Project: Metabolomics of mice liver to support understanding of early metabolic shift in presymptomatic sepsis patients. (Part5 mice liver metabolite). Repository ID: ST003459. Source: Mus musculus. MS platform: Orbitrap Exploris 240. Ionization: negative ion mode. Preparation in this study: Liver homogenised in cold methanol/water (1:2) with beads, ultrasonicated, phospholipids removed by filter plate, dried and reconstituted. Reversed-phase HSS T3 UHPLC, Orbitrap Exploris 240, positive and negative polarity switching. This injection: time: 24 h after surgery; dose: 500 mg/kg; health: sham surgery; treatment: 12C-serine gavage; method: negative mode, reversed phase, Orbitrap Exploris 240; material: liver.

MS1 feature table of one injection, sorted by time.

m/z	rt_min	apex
500.785	10.66	1.1e5
235.827	10.66	1.0e5
561.866	10.66	7.6e4
550.800	10.66	5.2e4
312.837	10.66	5.0e4
114.949	10.66	4.0e4
230.905	10.66	3.8e4
482.811	10.66	3.3e4
517.780	10.66	3.0e4
251.915	10.66	3.0e4
318.799	10.67	4.1e4
266.896	10.67	4.1e4
271.874	10.67	4.0e4
199.887	10.67	3.9e4
149.004	10.67	3.7e4
306.859	10.67	3.1e4
288.937	10.68	4.0e4
464.164	10.68	3.7e4
343.893	10.68	3.7e4
244.884	10.68	3.5e4
221.843	10.68	3.2e4
130.984	10.68	3.2e4
141.868	10.68	3.0e4
513.311	10.69	9.3e4
594.838	10.69	3.4e4
744.784	10.69	3.3e4
793.691	10.70	3.8e4
178.904	10.70	3.0e4
127.867	10.70	3.0e4
624.755	10.71	4.7e4
669.750	10.72	3.8e4
544.819	10.72	3.8e4
493.819	10.72	3.8e4
522.776	10.72	3.3e4
223.902	10.76	1.3e5
463.890	10.76	3.9e4
228.897	10.76	3.4e4
203.074	10.76	3.1e4
321.211	10.78	6.8e4
679.705	10.78	3.2e4
